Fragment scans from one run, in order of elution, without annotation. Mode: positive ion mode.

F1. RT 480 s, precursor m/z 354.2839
103.0074   100 | 163.1196   1 | 175.0348   71 | 175.8097   3 | 267.0692   2
309.3102   5 | 312.3100   1 | 319.2665   2 | 336.2812   11 | 337.2535   35

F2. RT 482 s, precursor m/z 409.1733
331.2105   14 | 346.2683   25 | 349.2147   21 | 353.0901   15 | 364.4004   22
367.9854   10 | 373.2461   14 | 377.2069   10 | 391.2534   100 | 392.3587   18

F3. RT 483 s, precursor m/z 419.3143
127.0730   74 | 149.0386   21 | 245.1210   13 | 275.1110   100 | 293.1669   46
301.2855   24 | 359.2995   11 | 374.2260   25 | 401.1787   33 | 402.1401   10

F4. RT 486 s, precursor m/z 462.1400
387.2560   21 | 388.3201   3 | 399.2999   11 | 405.1484   10 | 406.1464   18
407.0948   5 | 417.2852   9 | 444.5363   22 | 445.1686   100 | 445.8091   6

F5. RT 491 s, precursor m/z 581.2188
194.9557   100 | 195.8316   4 | 451.3714   10 | 452.3206   14 | 521.5922   7
523.3535   8 | 525.1949   7 | 533.2699   4 | 536.3815   16 | 563.5345   15

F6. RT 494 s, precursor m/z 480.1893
213.0936   9 | 339.3360   11 | 350.1978   15 | 359.2289   13 | 399.2025   6
417.4483   10 | 435.3626   35 | 462.2273   52 | 463.2433   100 | 471.8811   11

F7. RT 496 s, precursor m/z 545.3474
447.4715   25 | 464.3314   31 | 482.4104   24 | 486.1452   23 | 487.2849   34
499.8841   40 | 500.8755   29 | 515.1157   20 | 527.4580   100 | 528.4838   50

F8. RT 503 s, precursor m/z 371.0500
129.0042   33 | 146.9662   26 | 241.1500   31 | 259.1364   100 | 311.2754   11
315.1743   30 | 325.3819   12 | 329.0480   61 | 353.2080   38 | 355.1136   30

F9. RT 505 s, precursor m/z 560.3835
357.3784   9 | 403.3217   12 | 462.4524   10 | 467.4521   9 | 479.4420   25
497.3335   38 | 500.4681   12 | 515.5284   38 | 542.3533   100 | 543.4551   38

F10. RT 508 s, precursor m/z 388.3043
85.0572   28 | 144.9805   51 | 163.0038   36 | 209.1855   30 | 311.2938   64
325.2807   42 | 329.2431   83 | 332.0932   29 | 343.0936   100 | 371.2493   56

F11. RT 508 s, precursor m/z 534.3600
347.9221   13 | 375.1683   10 | 376.1730   39 | 377.1767   47 | 432.2353   34
433.2384   100 | 474.8682   53 | 489.3011   70 | 492.8788   19 | 534.3582   27

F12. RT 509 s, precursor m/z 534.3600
377.2368   1 | 431.2145   1 | 432.2822   9 | 433.2644   20 | 450.1367   1
487.4751   2 | 488.4176   22 | 489.3197   100 | 490.4042   3 | 516.3267   1

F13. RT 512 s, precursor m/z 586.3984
431.4143   9 | 487.4609   100 | 505.3066   15 | 523.4668   31 | 526.4324   21
541.5229   33 | 543.3580   22 | 545.2444   15 | 568.4092   37 | 569.5214   39

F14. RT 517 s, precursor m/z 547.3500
341.0824   8 | 362.2872   13 | 371.2415   12 | 487.4518   15 | 488.4127   11
502.1726   19 | 515.2033   77 | 528.6549   8 | 529.4255   46 | 530.3915   100

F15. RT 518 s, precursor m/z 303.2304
167.0789   4 | 201.0700   13 | 219.1817   4 | 233.1546   4 | 243.2000   7
247.2244   4 | 257.1103   10 | 267.1645   25 | 285.1835   100 | 286.1504   4

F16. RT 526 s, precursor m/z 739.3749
367.1802   13 | 407.2735   14 | 466.4127   12 | 545.5221   19 | 554.4429   72
640.5226   21 | 641.6349   100 | 657.2866   16 | 704.1302   19 | 721.4796   67

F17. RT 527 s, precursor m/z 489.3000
264.0494   4 | 319.1066   6 | 320.1112   27 | 321.1137   27 | 375.1728   7
376.1736   60 | 377.1765   100 | 430.2585   2 | 431.2143   2 | 433.2390   7

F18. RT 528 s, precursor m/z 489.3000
375.2945   2 | 376.1911   7 | 377.1991   12 | 431.4024   3 | 432.3189   30
433.2694   100 | 434.1190   2

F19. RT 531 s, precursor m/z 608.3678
325.0666   23 | 478.3988   26 | 509.3343   22 | 510.5187   68 | 545.5322   29
548.6504   46 | 550.4922   24 | 563.4375   100 | 590.5202   99 | 591.4080   85

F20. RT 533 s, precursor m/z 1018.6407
531.3712   67 | 532.4435   100 | 533.2880   15 | 605.6761   24 | 856.5549   18
878.5216   12 | 897.4523   20 | 902.6165   13 | 952.0194   24 | 961.6425   26

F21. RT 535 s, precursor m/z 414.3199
137.0852   10 | 145.0320   16 | 193.1791   16 | 211.1570   50 | 217.1707   15
337.2493   12 | 351.3218   8 | 355.2651   54 | 369.1951   100 | 397.3032   10

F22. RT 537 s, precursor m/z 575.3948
390.3766   15 | 432.1918   23 | 487.3589   48 | 488.3301   100 | 514.3539   15
515.3698   19 | 529.5707   18 | 530.4221   84 | 533.4694   20 | 557.3208   88

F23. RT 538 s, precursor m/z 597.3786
412.4784   23 | 467.3132   24 | 476.1785   36 | 516.4641   31 | 534.6866   39
541.2581   100 | 552.2908   29 | 561.5120   25 | 579.3662   83 | 580.2135   60

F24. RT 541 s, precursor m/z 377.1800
119.0851   2 | 263.0450   7 | 264.0489   22 | 265.0510   26 | 319.1079   6
320.1113   43 | 321.1140   100 | 377.1770   89

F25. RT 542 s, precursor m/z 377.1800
195.1050   2 | 263.9661   4 | 265.1080   4 | 319.0753   10 | 320.0710   62
321.0459   100 | 321.8358   5 | 341.2398   2 | 359.2437   9 | 360.2195   2

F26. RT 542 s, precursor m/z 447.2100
149.0226   2 | 165.0301   4 | 255.2094   2 | 273.2201   11 | 297.1247   3
335.1019   2 | 353.1858   28 | 361.0233   2 | 391.1390   15 | 447.2036   100

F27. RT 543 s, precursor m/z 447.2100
141.0267   54 | 273.2427   45 | 289.1650   76 | 307.1657   36 | 311.3181   11
353.2758   60 | 384.3841   10 | 391.1523   100 | 429.2898   41 | 431.1615   82

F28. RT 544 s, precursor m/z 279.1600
123.0860   18 | 137.0752   26 | 149.0329   20 | 151.0633   21 | 195.1067   21
205.0191   65 | 209.0948   22 | 223.1452   28 | 243.1655   56 | 261.2099   100

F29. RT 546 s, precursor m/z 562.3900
432.3567   10 | 439.2440   9 | 457.3553   8 | 487.3618   100 | 489.4486   10
499.4644   15 | 501.9697   10 | 517.3804   19 | 544.3229   39 | 545.3106   24

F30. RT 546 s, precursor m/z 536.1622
149.0441   62 | 221.0828   9 | 281.0499   74 | 299.0604   100 | 344.9748   26
359.0276   16 | 377.1747   13 | 378.1794   12 | 415.0344   40 | 434.2425   12

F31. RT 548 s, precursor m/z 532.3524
319.1078   4 | 375.1705   100 | 431.2327   80 | 487.2949   29 | 532.3527   5

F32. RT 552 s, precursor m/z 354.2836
103.0236   100 | 175.0261   67 | 290.9626   1 | 294.2054   1 | 309.2130   5
319.1983   1 | 336.3760   10 | 337.1936   30

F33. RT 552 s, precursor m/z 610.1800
149.0442   45 | 221.0833   54 | 239.0937   29 | 281.0500   32 | 285.0084   100
299.0605   42 | 344.9752   15 | 355.0682   86 | 400.9832   24 | 418.9937   16

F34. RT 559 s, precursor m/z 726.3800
365.1800   22 | 532.3448   20 | 541.5264   31 | 580.5330   30 | 628.6306   80
629.4224   22 | 639.4812   20 | 651.0405   19 | 685.3577   18 | 708.3997   100

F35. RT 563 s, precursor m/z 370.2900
85.0765   9 | 195.0693   8 | 209.1485   13 | 227.1768   9 | 307.2183   8
311.2270   100 | 325.2613   17 | 328.9966   34 | 352.2934   28 | 353.1596   26

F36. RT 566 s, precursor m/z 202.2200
114.0630   8 | 141.0887   4 | 142.0621   100 | 144.9277   4 | 157.0009   5
160.0399   15 | 161.0015   34 | 162.0070   12 | 185.1378   88 | 193.0504   3

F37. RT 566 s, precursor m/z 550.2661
95.0854   8 | 139.8692   6 | 221.0823   8 | 233.1503   8 | 239.0973   7
260.9920   20 | 337.0224   22 | 393.0842   95 | 449.1469   100 | 545.4998   7

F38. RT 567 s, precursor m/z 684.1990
149.0441   30 | 221.0834   33 | 225.0414   30 | 281.0497   17 | 285.0085   23
299.0606   17 | 341.0159   61 | 355.0681   53 | 359.0270   100 | 429.0862   34

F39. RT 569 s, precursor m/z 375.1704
263.0454   49 | 319.1079   100 | 375.1703   56

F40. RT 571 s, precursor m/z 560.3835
435.5065   29 | 443.3122   35 | 461.4040   82 | 479.3692   39 | 487.3822   43
497.3630   48 | 515.3069   87 | 525.2661   49 | 542.3915   90 | 543.3258   100

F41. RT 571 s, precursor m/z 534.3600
288.9067   9 | 300.9080   9 | 347.9201   9 | 375.1682   16 | 376.1734   83
377.1766   86 | 432.2355   40 | 433.2384   100 | 474.8687   22 | 489.3003   41

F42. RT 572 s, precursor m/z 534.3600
431.3058   4 | 432.3079   16 | 433.2805   18 | 487.4836   6 | 488.4231   55
489.3587   100 | 490.0218   4

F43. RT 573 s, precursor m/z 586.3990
431.2700   17 | 487.3414   100 | 505.4535   7 | 523.3221   13 | 526.3384   13
541.4918   13 | 545.3539   7 | 568.1823   25 | 569.4298   25 | 586.3978   12

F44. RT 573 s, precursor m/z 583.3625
267.9023   6 | 291.7489   6 | 295.1154   6 | 327.6639   6 | 338.3634   6
425.1120   17 | 426.1136   30 | 481.1699   28 | 482.1758   100 | 543.5656   6

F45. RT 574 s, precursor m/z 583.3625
481.2023   24 | 482.1985   100 | 502.3987   6 | 520.2150   6 | 525.2546   8
526.3046   7 | 527.3660   31 | 538.3604   9 | 565.1740   19 | 566.2879   11

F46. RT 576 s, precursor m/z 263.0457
189.2325   8 | 204.9319   11 | 207.1684   14 | 208.9993   6 | 217.2253   21
219.1221   7 | 221.1552   17 | 235.1755   7 | 245.2142   100 | 246.1345   14

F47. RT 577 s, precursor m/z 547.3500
106.0491   32 | 115.1285   34 | 133.0855   100 | 152.0459   34 | 247.2027   37
292.2331   68 | 375.1618   52 | 376.1836   35 | 405.3092   39 | 429.2046   38

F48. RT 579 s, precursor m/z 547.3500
362.3550   21 | 404.3200   7 | 487.3731   21 | 488.3257   8 | 489.3529   9
491.3322   7 | 502.4166   28 | 515.3104   17 | 529.3964   58 | 530.4175   100

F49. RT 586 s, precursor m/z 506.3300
100.1119   8 | 155.0129   3 | 353.1876   6 | 366.2127   3 | 376.1732   32
377.1774   56 | 432.2363   27 | 433.2395   100 | 461.2193   83 | 489.3022   68

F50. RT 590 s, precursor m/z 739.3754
190.0855   20 | 545.5109   53 | 554.6517   60 | 600.2606   21 | 605.8309   20
641.6470   81 | 652.5994   21 | 679.6943   19 | 721.5265   100 | 722.4210   64

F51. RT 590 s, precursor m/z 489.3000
121.0931   2 | 319.1086   4 | 320.1114   14 | 321.1140   15 | 375.1708   11
376.1736   66 | 377.1765   100 | 432.2375   3 | 433.2394   17 | 433.8331   2

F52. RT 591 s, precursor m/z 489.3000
375.2222   1 | 376.1698   9 | 377.1521   13 | 431.4189   3 | 432.2657   32
433.2233   100 | 433.9854   4 | 444.2222   1 | 471.3192   2 | 472.3611   1

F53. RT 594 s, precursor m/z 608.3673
267.2037   19 | 423.3240   28 | 510.2972   46 | 527.3728   26 | 545.2497   20
548.0680   29 | 550.3955   19 | 563.3876   47 | 590.5165   98 | 591.3585   100

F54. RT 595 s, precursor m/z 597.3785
438.4096   17 | 534.7072   23 | 540.3021   18 | 541.3107   21 | 551.4001   22
552.4089   28 | 555.7314   16 | 561.2495   21 | 579.3513   100 | 580.3139   30

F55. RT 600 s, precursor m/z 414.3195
145.0692   23 | 193.1029   21 | 211.1351   68 | 235.1479   19 | 337.2068   37
351.1944   85 | 355.3250   65 | 369.2754   96 | 396.1772   45 | 397.3317   100

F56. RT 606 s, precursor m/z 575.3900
477.5376   20 | 487.4664   36 | 488.4129   43 | 490.4175   12 | 512.4791   14
517.3100   25 | 530.3051   100 | 539.6256   16 | 557.2331   46 | 558.3491   31

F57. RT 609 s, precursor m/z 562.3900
431.2988   21 | 449.2409   32 | 487.3621   78 | 499.4605   23 | 502.4545   11
503.7378   16 | 517.3497   100 | 544.3500   32 | 545.4473   29 | 553.6328   8

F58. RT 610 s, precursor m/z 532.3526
319.1081   4 | 375.1706   100 | 431.2328   83 | 487.2951   28 | 532.3519   6

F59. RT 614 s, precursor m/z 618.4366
132.0392   26 | 447.3656   18 | 545.4602   14 | 546.4833   17 | 555.3188   19
559.3423   16 | 560.3555   95 | 573.4407   100 | 600.3098   50 | 601.4478   29

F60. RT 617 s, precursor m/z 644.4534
459.4590   11 | 487.3670   11 | 546.5964   10 | 563.5463   14 | 581.5092   25
585.4427   19 | 586.3175   11 | 599.4290   15 | 626.3930   20 | 627.4901   100

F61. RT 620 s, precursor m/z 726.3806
364.2935   40 | 541.4330   40 | 610.5176   37 | 628.5865   100 | 663.6189   57
666.3973   37 | 668.3070   52 | 688.4728   64 | 690.4983   69 | 708.6588   89

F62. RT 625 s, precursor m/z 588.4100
487.4149   36 | 488.2809   37 | 489.4467   42 | 514.3388   35 | 525.3934   94
543.3569   72 | 545.6620   44 | 547.3118   41 | 570.4227   100 | 571.4036   63

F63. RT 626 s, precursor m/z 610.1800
149.0442   19 | 221.0832   31 | 239.0936   15 | 281.0497   18 | 285.0083   38
299.0604   21 | 355.0681   100 | 400.9826   12 | 415.0346   10 | 418.9931   6

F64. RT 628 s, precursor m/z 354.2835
103.0427   100 | 175.0793   77 | 266.9437   2 | 294.2231   2 | 309.3252   5
312.9262   2 | 319.1578   2 | 336.3887   9 | 337.2331   39

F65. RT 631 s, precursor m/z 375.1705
263.0457   50 | 319.1083   100 | 375.1707   53

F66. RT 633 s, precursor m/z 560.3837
430.3824   25 | 472.2979   40 | 479.4407   27 | 481.8413   21 | 487.2804   18
497.3855   52 | 504.1943   18 | 515.4117   100 | 542.4020   78 | 543.3762   58

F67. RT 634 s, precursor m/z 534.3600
195.0021   9 | 347.9218   11 | 376.1731   42 | 377.1764   59 | 432.2358   42
433.2379   100 | 474.8686   32 | 489.3008   72 | 492.8792   14 | 534.3575   27

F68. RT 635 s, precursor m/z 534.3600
377.1841   1 | 432.2703   8 | 433.2336   20 | 487.4561   1 | 488.3575   17
489.3198   100 | 490.4352   2 | 516.2598   3 | 517.2450   2

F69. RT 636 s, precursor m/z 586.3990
201.1603   7 | 435.4154   10 | 487.4334   27 | 493.4545   5 | 505.4534   14
523.3512   15 | 541.3799   18 | 550.3756   8 | 568.4009   31 | 569.4731   100

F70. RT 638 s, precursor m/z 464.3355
145.0690   7 | 243.1539   12 | 383.2111   6 | 387.2297   8 | 401.1526   8
408.1390   17 | 419.2909   34 | 446.3520   24 | 447.1340   49 | 464.3392   100

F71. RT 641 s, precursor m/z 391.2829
113.0720   31 | 148.9013   86 | 166.9715   22 | 260.9997   25 | 279.0866   100
331.2896   2 | 335.0851   2 | 346.3018   2 | 373.1633   9 | 374.1559   3

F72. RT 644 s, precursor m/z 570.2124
293.2308   6 | 311.2197   6 | 385.3144   58 | 449.1494   31 | 465.3211   12
507.3120   21 | 525.3447   10 | 552.3080   83 | 553.3348   100 | 561.4543   6

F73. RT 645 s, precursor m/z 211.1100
109.1287   12 | 137.0587   5 | 147.1265   11 | 148.9774   6 | 151.0573   8
155.0149   15 | 165.1205   16 | 169.0648   18 | 193.0759   100 | 194.0488   6

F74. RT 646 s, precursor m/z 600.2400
449.1463   71 | 450.0456   6 | 451.1781   100 | 494.2177   20 | 496.3910   7
537.3660   9 | 554.5833   16 | 555.3768   30 | 582.3103   10 | 583.4587   35

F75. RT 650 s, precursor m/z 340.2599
266.2558   21 | 277.2760   8 | 279.9825   16 | 281.2209   12 | 284.1715   13
295.1286   25 | 298.0364   12 | 304.2719   14 | 322.1850   100 | 323.2232   34

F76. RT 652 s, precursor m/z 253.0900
141.1025   9 | 155.0521   7 | 193.2146   22 | 195.0312   32 | 197.1450   12
207.2428   31 | 211.0077   49 | 217.1187   20 | 225.1710   10 | 235.1723   100

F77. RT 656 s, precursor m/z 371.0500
128.9930   26 | 146.9951   24 | 194.9583   21 | 241.1749   25 | 259.1241   89
268.2471   20 | 311.2481   48 | 328.9965   100 | 353.1877   49 | 355.0805   29

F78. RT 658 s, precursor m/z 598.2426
413.3957   2 | 449.1832   100 | 494.2978   26 | 497.2890   3 | 517.5819   2
535.4569   3 | 540.1982   3 | 553.2158   23 | 580.2458   4 | 581.3473   2

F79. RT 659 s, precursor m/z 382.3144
103.0252   100 | 174.9834   41 | 308.3834   4 | 319.2303   6 | 322.2035   7
323.1199   5 | 337.1463   50 | 347.3056   5 | 364.3094   40 | 365.3121   15

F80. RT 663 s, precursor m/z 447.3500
85.1216   8 | 99.0895   14 | 141.0638   60 | 289.0978   100 | 307.1269   38
384.3094   8 | 391.1438   13 | 429.2881   26 | 430.2271   9 | 431.0667   63

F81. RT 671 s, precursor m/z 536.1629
149.0441   68 | 167.0545   15 | 221.0830   10 | 225.0416   10 | 281.0497   69
299.0603   100 | 326.9643   8 | 344.9746   34 | 359.0265   13 | 415.0345   13

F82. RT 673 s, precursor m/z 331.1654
176.9823   2 | 215.1398   4 | 252.9174   11 | 255.0461   6 | 269.2318   2
271.0547   2 | 275.0552   100 | 295.2600   2 | 313.1914   13 | 314.2432   2

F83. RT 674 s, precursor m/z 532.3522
319.1080   4 | 375.1706   100 | 431.2329   81 | 487.2952   28 | 532.3529   5

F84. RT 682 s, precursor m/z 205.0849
109.1190   21 | 121.1440   31 | 123.0390   21 | 145.0094   20 | 146.8950   36
149.1099   44 | 163.0737   49 | 163.9986   100 | 187.2164   57 | 188.0713   21

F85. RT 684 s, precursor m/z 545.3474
482.3279   41 | 484.1177   19 | 485.2653   37 | 487.3335   54 | 499.2823   21
500.5494   72 | 501.5242   19 | 526.6193   35 | 527.4308   100 | 528.4409   51

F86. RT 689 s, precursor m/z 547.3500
336.3260   5 | 362.2934   12 | 484.4212   5 | 487.2872   6 | 501.3614   5
502.3823   18 | 529.4434   32 | 530.3894   100 | 531.1735   5 | 538.2484   10

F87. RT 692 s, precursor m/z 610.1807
149.0442   22 | 221.0833   30 | 239.0937   15 | 281.0499   18 | 285.0083   38
299.0602   23 | 355.0683   100 | 400.9830   13 | 415.0356   9 | 418.9945   8

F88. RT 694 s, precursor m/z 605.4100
247.2065   1 | 249.1725   1 | 265.2188   6 | 545.4658   2 | 546.4449   13
547.4118   100 | 549.4448   1 | 560.3069   6 | 587.5776   3 | 588.5361   4

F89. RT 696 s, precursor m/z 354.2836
103.0381   100 | 175.0290   72 | 267.1413   1 | 291.3600   2 | 294.1331   2
296.1562   1 | 309.2055   4 | 319.1307   1 | 336.2037   11 | 337.2018   40

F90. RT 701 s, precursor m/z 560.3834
403.1672   10 | 459.3229   11 | 479.4000   11 | 487.3867   8 | 497.2688   8
500.3408   9 | 515.4279   100 | 525.3272   8 | 542.4756   18 | 543.3658   42

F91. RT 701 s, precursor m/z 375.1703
263.0457   50 | 319.1083   100 | 375.1708   52

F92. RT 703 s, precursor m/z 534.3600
347.9220   13 | 375.1717   7 | 376.1731   37 | 377.1759   51 | 432.2359   41
433.2380   100 | 474.8696   54 | 489.3018   60 | 492.8794   24 | 534.3583   25

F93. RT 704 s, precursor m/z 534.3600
376.2489   1 | 431.3538   2 | 432.2649   13 | 433.2696   20 | 487.4560   4
488.3775   41 | 489.3610   100

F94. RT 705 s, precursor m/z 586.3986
431.2503   19 | 487.2683   100 | 487.9233   4 | 523.3273   6 | 526.2419   8
541.4822   6 | 545.2996   10 | 550.2363   5 | 568.4352   19 | 569.4319   19

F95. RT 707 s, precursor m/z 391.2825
113.0844   34 | 148.9729   100 | 167.0196   19 | 261.0413   24 | 263.3325   1
279.1317   98 | 279.9479   1 | 328.3055   1 | 335.1852   14 | 373.3611   8

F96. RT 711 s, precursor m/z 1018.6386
446.1432   3 | 460.4453   3 | 516.4219   4 | 531.3281   100 | 532.3281   71
898.2579   4 | 931.7075   6 | 938.8822   9 | 974.4648   3 | 1000.5664   6

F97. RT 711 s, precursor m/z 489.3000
263.0469   8 | 264.0485   19 | 265.0523   9 | 319.1085   21 | 320.1112   57
321.1137   64 | 375.1703   7 | 375.8778   4 | 376.1736   70 | 377.1765   100

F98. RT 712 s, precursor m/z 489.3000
375.1942   2 | 376.1996   8 | 377.1967   13 | 431.4368   4 | 432.3300   33
433.2461   100 | 433.8943   6 | 472.3900   1

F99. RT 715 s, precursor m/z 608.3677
423.4663   38 | 510.5135   19 | 545.4673   26 | 548.2520   31 | 550.3176   22
552.3356   27 | 553.6006   17 | 590.4703   61 | 591.4395   58 | 608.3740   100

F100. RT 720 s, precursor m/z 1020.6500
233.1887   43 | 443.4148   50 | 826.5150   68 | 899.2971   39 | 915.4867   42
985.6659   41 | 990.5457   61 | 992.3370   39 | 1002.0316   43 | 1002.6715   100

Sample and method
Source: Mus musculus
MS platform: LTQ Orbitrap Velos
Run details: time: 1 days; treatment: mock infection (PBS); method: lipidomics LC-MS/MS positive mode, LTQ Orbitrap Velos; material: lung
Dataset: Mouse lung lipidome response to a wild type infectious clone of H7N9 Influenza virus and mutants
